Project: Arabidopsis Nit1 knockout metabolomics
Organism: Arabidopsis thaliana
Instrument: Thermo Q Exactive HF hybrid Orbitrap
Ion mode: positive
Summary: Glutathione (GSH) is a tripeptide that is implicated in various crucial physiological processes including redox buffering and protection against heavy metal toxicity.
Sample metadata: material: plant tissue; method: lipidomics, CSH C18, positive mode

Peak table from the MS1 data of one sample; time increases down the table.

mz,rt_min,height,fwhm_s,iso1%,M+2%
747.6090,10.76,1.1e6,4,59,19
212.0747,10.76,5.1e5,140,-,-
747.6815,10.76,4.6e5,10,-,-
997.7996,10.77,1.8e6,4,64,29
857.7943,10.77,5.7e5,4,-,-
876.8028,10.78,4.1e6,6,59,20
882.7604,10.78,9.1e5,5,31,-
856.7916,10.79,9.4e5,4,-,-
881.7571,10.80,1.4e6,5,-,-
830.7759,10.83,1.6e6,4,71,20
998.9127,10.83,5.1e5,7,82,-
950.7664,10.83,4.9e5,3,35,-
949.7636,10.83,4.6e5,8,-,-
424.7940,10.88,1.2e6,5,59,-
959.8050,10.89,4.9e6,5,67,24
411.7862,10.89,8.0e5,5,52,-
983.8213,10.93,7.8e5,3,73,79
696.6672,10.93,5.0e5,3,40,-
978.8649,10.94,3.3e6,3,77,55
868.8280,10.94,9.3e5,4,-,-
890.7635,10.94,5.2e5,4,54,-
939.9127,10.95,6.1e5,4,74,-
214.1011,10.96,1.2e6,8,-,-
913.7786,10.98,3.0e6,4,69,25
830.7761,10.98,1.5e6,3,70,22
423.3992,10.98,7.0e5,4,26,-
403.7709,10.98,5.6e5,5,52,-
209.0811,10.99,1.6e6,11,15,-
613.5717,10.99,1.4e6,4,54,-
806.5346,10.99,7.7e5,4,50,26
1060.9442,10.99,7.6e5,3,72,37
871.8058,10.99,6.3e5,4,-,-
870.8035,11.01,5.6e5,4,-,-
844.7920,11.03,1.0e6,7,77,31
463.4305,11.03,4.8e5,4,-,-
823.7316,11.06,4.4e6,4,55,19
562.5357,11.06,8.4e5,4,46,-
810.7918,11.06,7.4e5,4,70,25
395.3677,11.06,6.2e5,4,35,-
815.7475,11.06,6.0e5,5,62,13
327.3050,11.06,5.0e5,4,-,-
425.8019,11.09,1.5e6,5,63,-
780.7602,11.09,1.1e6,4,60,17
216.9230,11.09,8.1e5,48,-,-
414.2701,11.09,7.0e5,13,-,-
913.7783,11.09,1.6e6,4,81,24
850.5972,11.09,5.5e5,5,53,15
613.5713,11.11,6.8e5,4,49,-
1021.8792,11.13,5.0e6,8,38,-
1025.8311,11.13,2.3e6,8,89,26
704.7657,11.13,6.9e5,3,55,-
955.8170,11.13,6.2e5,4,-,-
965.9255,11.13,5.4e5,3,-,-
397.3834,11.14,2.3e6,3,35,-
953.8108,11.15,2.3e6,4,68,-
909.7884,11.15,2.3e6,6,54,20
747.6086,11.15,1.7e6,6,55,-
681.6346,11.15,1.1e6,4,55,-
1000.9277,11.15,7.0e5,5,67,-
327.3050,11.15,5.7e5,4,15,-
964.9221,11.15,5.7e5,4,-,-
1023.8853,11.15,5.2e5,6,-,-
852.8023,11.15,4.9e5,4,50,-
563.5394,11.15,4.8e5,4,-,-
878.8184,11.17,1.6e6,4,50,17
907.8436,11.17,4.9e5,6,-,-
1000.8496,11.19,1.2e6,4,71,34
1026.9427,11.19,8.3e5,3,69,21
951.7800,11.19,5.6e5,5,-,-
808.5499,11.21,2.3e6,4,47,-
404.7785,11.21,2.1e6,3,33,-
983.8837,11.21,1.6e6,5,53,24
281.1653,11.21,1.5e6,83,7,-
380.2799,11.21,8.8e5,114,-,-
167.0341,11.21,8.8e5,11,-,-
977.7947,11.21,6.7e5,3,-,-
279.1414,11.21,6.2e5,100,-,-
121.0286,11.21,5.0e5,23,-,-
858.8074,11.24,1.8e6,4,67,23
982.8811,11.24,1.7e6,6,-,-
884.8231,11.24,7.2e5,5,65,27
130.1614,11.24,5.6e5,6,-,-
214.1020,11.24,1.4e6,22,-,-
987.8371,11.24,7.1e5,3,70,35
214.0743,11.27,7.2e5,34,-,-
915.7941,11.29,3.7e6,5,72,25
722.6824,11.29,2.0e6,5,64,16
613.5716,11.29,1.9e6,6,42,13
728.6413,11.29,7.8e5,5,29,-
424.7940,11.29,5.0e5,6,-,-
630.5981,11.30,5.3e5,6,-,-
411.7863,11.31,5.0e5,4,81,-
1006.8963,11.32,1.8e6,4,74,41
727.6374,11.32,1.2e6,5,-,-
1011.8512,11.32,6.0e5,4,55,-
413.2667,11.32,4.1e6,9,21,-
209.0811,11.32,2.0e6,3,16,-
191.0706,11.32,1.9e6,3,-,-
413.8018,11.32,1.2e6,4,49,-
851.7632,11.32,1.1e6,3,62,-
551.5557,11.32,9.0e5,2,33,-
324.2172,11.32,8.3e5,25,-,-
924.8544,11.32,7.2e5,6,-,-
279.1455,11.32,6.1e5,38,-,-
826.5977,11.32,5.9e5,2,38,-
338.3421,11.32,4.8e5,9,-,-
937.8538,11.32,4.7e5,2,79,36
214.1019,11.35,1.5e6,5,-,-
236.0732,11.35,1.5e6,50,-,-
226.9516,11.36,8.2e5,66,-,-
369.3526,11.36,4.8e5,4,40,-
903.7942,11.37,3.0e6,4,77,22
858.8076,11.37,1.9e6,3,65,24
317.1152,11.37,6.4e5,9,-,-
925.8548,11.37,6.3e5,4,65,-
863.7625,11.37,4.7e5,4,87,-
915.7942,11.40,2.7e6,3,67,26
613.5720,11.40,1.1e6,4,51,8
323.1970,11.40,6.3e5,10,13,-
216.0948,11.42,1.1e6,142,-,-
131.1625,11.43,2.9e6,7,-,-
392.7784,11.43,1.5e6,5,42,-
851.7630,11.44,6.8e5,3,72,35
784.5499,11.44,2.2e6,5,45,14
545.5090,11.44,2.2e6,3,48,12
846.8076,11.44,2.0e6,3,61,19
950.8736,11.44,8.6e5,4,83,29
872.8226,11.44,4.8e5,5,-,-
698.6611,11.48,2.4e6,4,60,15
997.8153,11.48,1.0e6,5,76,-
244.2169,11.48,1.0e6,4,27,-
1004.9071,11.48,8.5e5,5,69,20
244.4676,11.48,7.7e5,3,-,-
244.2249,11.48,6.0e5,4,-,-
144.1749,11.50,7.8e5,142,-,-
425.8019,11.50,7.8e5,5,72,-
932.8655,11.51,4.4e6,5,76,27
964.8400,11.51,1.4e6,6,-,-
1003.8971,11.51,7.6e5,4,-,-
938.8238,11.51,7.6e5,5,-,-
906.8500,11.52,1.3e6,4,67,23
880.8337,11.52,5.3e5,5,65,-
984.8974,11.53,2.5e6,4,60,30
989.8526,11.53,7.2e5,4,71,-
163.1331,11.55,1.9e6,97,-,-
963.8365,11.55,1.9e6,6,-,-
937.8209,11.55,1.3e6,5,-,-
414.2702,11.56,6.1e5,6,-,-
397.3833,11.57,6.1e5,3,25,-
323.1971,11.58,4.8e5,7,-,-
141.0006,11.60,4.5e6,56,-,-
214.1018,11.60,1.4e6,12,-,-
891.7941,11.61,1.8e6,3,66,21
917.8098,11.61,1.3e6,3,70,32
1059.0008,11.61,7.8e5,4,79,49
404.7786,11.61,7.3e5,5,52,-
853.7779,11.61,4.9e5,3,66,-
613.5718,11.62,2.4e6,4,52,13
630.5985,11.62,1.0e6,3,46,-
808.5505,11.62,8.7e5,6,49,-
551.5560,11.62,8.6e5,3,50,-
131.1627,11.63,2.1e6,2,-,-
214.1056,11.63,5.8e5,23,-,-
1016.9177,11.65,3.9e6,4,80,35
447.3476,11.65,5.5e5,5,-,-
175.1484,11.66,4.2e6,5,16,-
257.2268,11.66,3.7e6,3,22,-
181.1710,11.66,3.0e6,5,13,-
203.1797,11.66,2.7e6,3,-,-
287.2737,11.66,2.2e6,4,13,-
181.1762,11.66,2.0e6,5,16,-
181.4218,11.66,1.7e6,5,-,-
273.2580,11.66,1.6e6,3,-,-
938.8701,11.66,1.3e6,6,61,-
247.2424,11.66,1.3e6,3,20,-
285.2579,11.66,1.3e6,4,22,-
181.4269,11.66,1.1e6,4,-,-
725.6253,11.66,8.4e5,4,-,-
163.1483,11.66,7.8e5,4,-,-
271.2423,11.66,6.2e5,5,-,-
131.0857,11.66,5.8e5,4,-,-
147.1170,11.67,4.6e6,3,-,-
135.1170,11.67,4.0e6,3,14,-
386.3783,11.67,3.1e6,2,32,-
707.6722,11.67,2.9e6,4,47,-
149.1327,11.67,2.5e6,4,9,-
233.2268,11.67,2.2e6,2,-,-
259.2424,11.67,2.2e6,3,19,-
219.2112,11.67,2.2e6,3,11,-
189.1641,11.67,2.2e6,2,-,-
217.1953,11.67,1.7e6,3,-,-
205.1955,11.67,1.6e6,2,-,-
229.1955,11.67,1.6e6,5,-,-
215.1798,11.67,1.4e6,3,-,-
313.2894,11.67,1.3e6,3,-,-
133.1013,11.67,1.2e6,3,-,-
378.1801,11.67,1.2e6,4,-,-
360.8296,11.67,1.1e6,4,-,-
245.2268,11.67,1.0e6,3,-,-
301.2893,11.67,1.0e6,2,-,-
